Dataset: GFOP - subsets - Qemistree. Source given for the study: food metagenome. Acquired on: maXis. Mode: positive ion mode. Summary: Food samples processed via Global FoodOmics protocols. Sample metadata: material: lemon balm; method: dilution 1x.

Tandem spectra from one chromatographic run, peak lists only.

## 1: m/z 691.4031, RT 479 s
335.2530;1.6
376.2475;2.3
413.1797;11.2
414.1892;3.7
519.2892;10.1
520.2899;3.0
521.2961;1.3
529.3463;1.6
691.4016;100.0

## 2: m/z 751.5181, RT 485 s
291.2341;5.0
493.4100;3.1
629.2723;5.8
749.3462;6.1
751.5173;100.0

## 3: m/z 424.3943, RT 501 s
162.1306;2.3
190.1601;4.4
340.2967;2.5
344.3295;9.1
424.3938;100.0

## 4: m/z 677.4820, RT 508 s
184.0734;11.5
365.1293;2.7
677.4830;100.0

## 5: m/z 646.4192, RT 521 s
107.0845;6.8
121.1022;7.8
133.1021;4.8
149.1301;13.4
167.1419;8.9
183.0414;12.2
241.1778;10.5
259.1909;5.1
261.2205;10.3
335.2580;10.6
337.1036;12.8
519.4053;100.0
520.4094;31.6
521.4034;9.7
644.0120;6.0

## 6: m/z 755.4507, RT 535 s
137.0595;25.4
231.1763;11.1
249.1853;19.3
277.1806;91.2
278.1823;18.3
295.1909;9.8
335.2574;10.3
351.2209;8.1
483.3829;4.0
611.4288;100.0
612.4324;43.7
613.4305;8.1
629.4404;5.8
630.4399;5.4

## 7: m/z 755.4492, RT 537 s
135.1155;4.4
137.0601;24.6
203.1805;6.4
231.1752;8.7
249.1854;21.1
277.1790;99.0
278.1834;23.2
295.1899;10.2
335.2611;12.3
351.2188;9.5
611.4301;100.0
612.4370;45.3
613.4389;16.4
629.4431;10.1
630.4462;5.6

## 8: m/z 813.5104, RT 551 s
184.0705;2.5
336.2634;1.7
519.2906;8.4
520.3000;4.6
533.2676;2.2
535.2878;6.6
629.5422;2.8
631.5682;9.4
632.5698;2.9
811.4996;27.2
813.5110;100.0

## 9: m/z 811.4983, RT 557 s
184.0728;2.5
275.1971;1.9
315.1985;2.4
519.2972;6.4
520.2981;2.6
533.2751;5.9
534.2751;3.8
629.5486;2.3
630.5375;1.9
631.5684;6.2
666.5178;1.8
809.4869;1.9
811.4967;100.0

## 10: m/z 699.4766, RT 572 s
148.9972;4.2
571.4714;4.2
573.4897;5.2
575.5087;6.5
576.5078;7.0
577.5204;9.1
599.5041;5.3
603.5071;3.9
699.4766;100.0

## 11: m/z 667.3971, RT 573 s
148.9967;20.0
335.1808;11.6
391.2062;5.2
519.4091;11.1
520.4208;6.9
541.3872;100.0
542.3316;5.6
542.3890;38.5
543.3969;12.4
559.3967;8.9
664.4709;5.4
664.9547;5.3
665.3611;5.8
667.3993;71.3

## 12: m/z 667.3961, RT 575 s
148.9984;25.8
335.1778;6.5
387.1566;10.4
467.2621;7.5
519.4013;13.2
520.3987;6.8
521.4182;5.3
541.3878;100.0
542.3887;32.1
543.3970;8.8
559.3967;7.9
664.4404;5.9
664.9373;5.7
667.3948;70.3

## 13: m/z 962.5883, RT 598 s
335.2582;1.3
337.2745;1.4
681.3445;6.3
682.3538;2.3
683.3596;4.2
684.3682;1.9
799.5375;1.2
833.4695;1.5
959.5735;1.1
960.5817;1.3
962.5901;100.0

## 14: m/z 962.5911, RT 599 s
145.0483;1.0
335.2548;1.6
681.3417;5.6
682.3375;2.2
683.3653;5.3
684.3685;1.9
799.5184;1.2
959.5736;2.4
960.5797;2.3
962.5889;100.0

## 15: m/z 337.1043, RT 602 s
88.0756;100.0
337.1010;37.2

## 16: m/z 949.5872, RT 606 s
184.0793;0.5
325.2749;1.0
326.2779;1.0
335.2596;1.0
336.2628;1.1
604.5081;0.6
671.3593;1.8
672.3647;0.8
681.3422;3.8
683.3533;0.6
781.4583;0.5
949.5872;100.0

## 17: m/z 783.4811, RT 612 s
137.0596;21.1
231.1745;9.4
249.1848;17.2
277.1801;95.9
278.1834;17.8
295.1907;7.3
351.2166;5.1
611.4310;100.0
612.4334;39.4
613.4366;9.7
657.4714;22.5
658.4745;11.8

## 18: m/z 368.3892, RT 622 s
144.1379;31.8
368.3900;100.0

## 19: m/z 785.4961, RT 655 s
137.0604;24.2
231.1757;8.5
249.1841;18.9
250.1876;4.1
277.1793;100.0
278.1842;16.2
295.1902;12.3
337.2754;4.3
613.4464;79.7
614.4506;37.7
615.4517;8.5
659.4878;23.1
660.4930;13.7

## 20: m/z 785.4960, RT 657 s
137.0592;21.2
137.1339;4.4
183.0402;4.1
203.1819;4.3
231.1776;5.7
249.1847;18.7
277.1798;90.5
278.1860;17.2
295.1910;10.4
351.2202;4.6
613.4468;100.0
614.4507;40.6
615.4553;8.6
659.4891;23.3
660.4941;9.0
661.4940;4.8

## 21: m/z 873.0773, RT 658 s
87.0443;1.1
200.1249;2.3
417.2469;2.9
475.2939;3.6
533.3188;2.6
534.3303;1.2
592.3784;1.6
649.4124;2.3
650.4152;1.5
707.4512;3.5
765.4972;3.4
766.4979;1.9
801.5433;1.2
823.5379;1.5
850.0735;2.6
850.5739;2.1
870.5872;1.7
871.1217;1.2
873.0792;100.0

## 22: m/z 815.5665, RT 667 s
519.2903;3.7
520.2963;3.1
537.3409;8.0
538.3392;3.0
622.0280;2.8
655.5403;5.9
815.5645;100.0

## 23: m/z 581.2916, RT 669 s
186.0647;5.6
430.3854;4.1
452.3629;100.0
453.3640;32.6
454.3654;4.4
579.3473;19.5

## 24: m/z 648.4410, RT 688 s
337.1042;22.0
621.4244;4.0
632.0898;4.5
648.4406;100.0

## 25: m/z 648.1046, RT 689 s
337.1087;12.1
409.2671;3.8
423.2630;4.0
447.2870;2.6
525.4570;3.7
533.3469;2.7
621.4219;2.6
648.1027;100.0

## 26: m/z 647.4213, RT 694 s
337.1067;13.2
647.4251;100.0

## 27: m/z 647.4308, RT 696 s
337.1037;100.0

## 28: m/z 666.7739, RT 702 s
423.2717;5.4
651.7719;9.7
652.0961;6.3
666.7697;100.0

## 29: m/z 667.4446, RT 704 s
409.2740;3.0
438.2929;4.1
475.2868;4.5
632.7561;2.4
651.4429;6.4
651.7685;3.9
652.1040;7.6
665.5339;3.3
667.4501;100.0

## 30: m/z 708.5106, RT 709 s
439.2035;9.1
495.2658;58.6
496.2715;24.2
551.3289;97.4
552.3331;44.5
553.3311;6.5
607.3891;100.0
608.3962;47.6
609.3911;9.4
663.4529;93.6
664.4554;42.2
665.4574;9.9
687.4613;6.9
705.4614;4.1
705.7897;5.1
708.5116;5.7

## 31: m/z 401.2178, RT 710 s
115.9625;9.0
117.9586;5.1
133.9748;6.0
147.1151;18.0
191.1452;19.1
208.0363;6.6
248.0725;24.5
249.0723;6.4
250.0612;9.7
264.0307;5.1
264.1006;31.8
265.0999;5.1
266.0957;5.1
271.1089;9.5
291.0772;7.1
325.1486;8.0
328.0323;9.9
344.6620;9.9
345.1652;11.0
346.1606;5.1
352.6788;100.0
353.1801;38.0
353.6783;45.7
354.1812;18.3
354.6763;5.8
373.1912;5.2
399.3105;9.4

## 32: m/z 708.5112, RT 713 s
439.2064;12.3
495.2654;70.6
496.2697;20.0
551.3302;100.0
552.3334;39.6
553.3360;6.5
607.3914;85.6
608.3918;52.6
609.4086;12.4
663.4576;81.2
664.4579;41.6
665.4625;10.1
687.4902;5.2
705.4669;7.6
705.7948;4.9
706.1480;5.6
706.4733;7.0

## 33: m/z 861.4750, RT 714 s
270.9879;1.5
583.2530;6.3
584.2510;2.6
605.2373;7.5
606.2396;3.7
607.2399;1.3
637.4803;4.3
638.4670;1.0
639.4957;1.0
859.4678;3.3
861.4759;100.0

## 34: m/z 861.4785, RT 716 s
270.9871;1.1
583.2483;5.0
584.2497;1.2
605.2333;7.0
606.2499;2.7
637.4817;3.3
638.4735;1.4
859.4587;1.7
861.4774;100.0

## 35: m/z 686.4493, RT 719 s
423.2673;2.8
475.2971;3.2
670.7794;3.2
671.1203;5.1
671.4468;5.0
683.3991;2.6
686.4515;100.0

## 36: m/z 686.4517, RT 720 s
481.3080;2.6
615.4968;2.4
670.7841;4.9
671.1158;3.7
671.4487;5.5
683.3926;2.3
686.4503;100.0

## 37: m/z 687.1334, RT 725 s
525.3584;3.5
685.4339;22.5
687.1340;100.0

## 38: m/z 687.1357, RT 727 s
447.2968;2.9
616.4963;6.8
685.4359;10.5
685.5508;3.4
687.1335;100.0

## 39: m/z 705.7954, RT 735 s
394.2416;5.6
475.2842;4.0
481.8312;3.6
690.1226;4.8
690.4684;4.1
705.7996;100.0

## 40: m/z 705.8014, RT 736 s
475.2796;3.7
568.3640;5.2
641.5145;8.7
690.1295;7.4
690.4651;11.7
690.8060;4.1
705.7983;100.0
